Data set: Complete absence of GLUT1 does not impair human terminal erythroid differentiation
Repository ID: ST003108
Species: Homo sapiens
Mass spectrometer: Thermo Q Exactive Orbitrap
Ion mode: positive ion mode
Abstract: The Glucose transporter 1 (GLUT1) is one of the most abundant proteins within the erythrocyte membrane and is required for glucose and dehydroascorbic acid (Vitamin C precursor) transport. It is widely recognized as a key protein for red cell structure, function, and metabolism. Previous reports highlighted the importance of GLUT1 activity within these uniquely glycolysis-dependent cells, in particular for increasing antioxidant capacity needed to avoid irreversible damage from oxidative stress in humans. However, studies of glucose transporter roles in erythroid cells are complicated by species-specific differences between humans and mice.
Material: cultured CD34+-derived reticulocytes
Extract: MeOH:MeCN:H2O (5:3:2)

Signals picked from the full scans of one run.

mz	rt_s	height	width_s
135.0806	30	1.1e4	7
181.1223	30	7.0e3	4
70.0741	30	7.7e3	4
90.5075	31	1.4e5	2
265.1443	31	2.5e4	2
303.1473	32	1.4e5	2
293.1185	32	1.2e5	3
256.1340	32	7.6e4	2
81.5213	32	6.5e4	4
90.0090	32	4.8e4	3
302.1394	32	3.6e4	2
77.0019	32	1.8e4	2
292.1106	32	1.8e4	2
142.9910	32	1.3e4	4
124.9565	32	1.2e4	4
186.1963	32	1.1e5	4
68.9943	32	7.3e4	4
80.0886	32	5.8e4	3
287.1748	32	2.9e4	2
320.3014	32	1.7e4	2
167.0703	32	1.0e4	6
71.5755	32	1.8e5	4
83.0375	32	1.7e5	1
74.0317	32	1.6e5	3
307.6527	32	1.1e5	3
71.5298	32	8.0e4	2
88.5097	32	5.0e4	4
102.6173	33	1.7e5	4
115.9644	33	1.4e5	11
78.0815	33	1.2e5	4
70.0660	33	1.2e5	4
75.0925	33	7.9e4	4
261.1687	33	7.3e4	2
291.6395	33	3.3e4	2
102.6142	33	3.0e4	3
308.1332	33	2.5e4	2
101.1078	33	2.5e4	2
128.5710	33	2.4e4	3
129.5761	33	2.3e4	2
148.1717	33	1.9e4	2
94.5473	33	1.5e5	2
188.1155	33	1.1e5	2
385.1776	33	1.0e5	2
91.5053	33	9.2e4	3
144.9568	33	7.7e4	2
94.5921	33	7.3e4	2
65.0739	33	6.8e4	3
89.1079	33	6.3e4	3
162.4408	33	6.0e4	2
118.0351	33	5.6e4	2
295.1182	33	5.4e4	4
116.9622	33	5.0e4	2
91.5430	33	4.6e4	2
86.0971	33	4.5e4	3
86.0789	33	4.4e4	1
234.1810	33	4.3e4	2
187.6233	33	4.3e4	2
329.0952	33	4.1e4	3
297.1150	33	3.4e4	4
99.6023	33	3.2e4	3
296.1167	33	2.6e4	2
156.0140	33	2.5e4	1
249.9255	33	2.4e4	1
113.1095	33	2.1e4	3
103.1234	33	1.8e4	2
246.2364	33	1.4e4	2
94.5460	33	2.4e5	2
149.5973	33	2.0e5	2
90.5076	33	2.0e5	2
123.0792	33	1.4e5	2
141.0064	33	1.3e5	2
71.5316	33	1.3e5	2
243.6496	33	1.2e5	3
142.0349	33	1.1e5	2
268.9477	33	9.1e4	1
117.9907	33	8.0e4	2
75.0331	33	7.5e4	2
205.4378	33	7.3e4	2
98.0969	33	7.0e4	3
229.0986	33	6.3e4	2
80.0351	33	6.2e4	2
159.0138	33	5.6e4	2
143.0036	33	5.5e4	2
165.0508	33	5.3e4	2
244.9465	33	4.8e4	1
232.9225	33	4.3e4	2
246.1193	33	4.2e4	1
183.1489	33	4.1e4	2
80.5404	33	4.0e4	2
78.9997	33	3.9e4	4
221.1241	33	3.7e4	2
136.0243	33	3.7e4	2
132.5785	33	3.6e4	1
263.6486	33	3.6e4	1
179.9904	33	3.1e4	2
183.9628	33	2.6e4	2
169.0457	33	2.6e4	1
214.9123	33	2.4e4	2
178.6182	33	2.2e4	1
124.0245	34	1.8e5	2
68.9830	34	1.5e5	2
86.9934	34	1.4e5	2
218.9834	34	1.4e5	2
265.0152	34	1.3e5	2
214.1399	34	9.8e4	2
91.0065	34	9.4e4	2
91.0147	34	8.7e4	2
255.9386	34	7.8e4	2
66.0198	34	6.6e4	2
343.1442	34	5.7e4	2
259.1425	34	5.7e4	1
127.0963	34	4.9e4	2
184.9603	34	4.2e4	2
65.0120	34	3.9e4	1
72.5304	34	3.8e4	1
227.9443	34	3.1e4	1
220.9809	34	2.8e4	1
250.9495	34	1.3e5	1
268.9601	34	9.3e4	1
339.1849	34	6.4e4	1
117.1025	34	4.2e4	3
105.0037	34	2.9e4	2
116.0709	34	2.2e5	2
318.9369	34	1.9e5	1
168.1470	34	1.8e5	2
133.0971	34	1.7e5	2
139.0978	34	7.0e4	3
115.0868	34	6.0e4	2
356.9051	35	2.3e5	1
141.1385	35	2.3e5	5
680.8679	35	2.2e5	2
628.8542	35	2.2e5	2
560.8672	35	2.1e5	2
492.8796	35	2.0e5	2
748.8546	35	1.9e5	1
304.8924	35	1.9e5	2
229.1545	35	1.8e5	4
169.0946	35	1.7e5	2
440.8669	35	1.5e5	2
127.1231	35	1.5e5	4
245.2333	35	1.5e5	5
764.8289	35	1.5e5	1
135.0028	35	1.1e5	2
130.1357	35	9.2e4	2
198.1962	35	8.8e4	4
147.1621	35	8.6e4	5
155.0789	35	6.3e4	1
426.8899	35	5.8e4	1
216.2201	35	5.8e4	2
236.9056	35	5.6e4	1
115.1232	35	5.2e4	3
301.1407	35	5.1e4	2
177.0608	35	2.1e5	2
752.8292	35	2.1e5	1
298.1869	35	2.1e5	2
820.8159	35	1.9e5	1
178.0585	35	1.7e5	4
327.0509	35	1.7e5	2
158.1651	35	1.6e5	4
778.8360	35	1.4e5	1
676.8555	35	1.2e5	1
710.8488	35	1.2e5	1
207.0504	35	1.0e5	2
780.8030	35	7.8e4	1
616.8552	35	6.7e4	1
270.9771	35	5.4e4	1
684.8425	35	2.2e5	1
974.8112	35	2.0e5	1
600.8342	35	1.8e5	1
896.7923	35	1.6e5	1
328.8839	35	1.3e5	1
312.9099	35	1.2e5	1
195.0797	35	7.0e4	1
192.9098	36	2.1e5	1
638.9799	36	1.9e5	1
912.7658	36	1.7e5	1
623.0059	36	1.7e5	1
834.7470	36	1.3e5	1
902.7346	36	1.1e5	1
305.0004	36	6.6e4	9
630.7894	36	2.4e5	1
698.7751	36	2.0e5	1
244.8703	36	1.7e5	2
216.0144	36	1.4e5	2
225.0342	37	2.4e5	2
232.0581	37	2.4e5	1
192.9985	37	2.1e5	2
206.0551	37	2.0e5	2
451.1203	37	1.5e5	2
165.9876	37	1.4e5	3
476.9132	37	2.4e5	2
574.8590	37	2.3e5	1
608.8041	37	2.1e5	1
100.9174	37	2.0e5	3
588.8367	37	1.9e5	2
518.8977	37	1.8e5	1
460.9388	37	1.8e5	2
246.7838	37	1.7e5	3
601.1083	37	1.7e5	1
546.8516	37	1.7e5	2
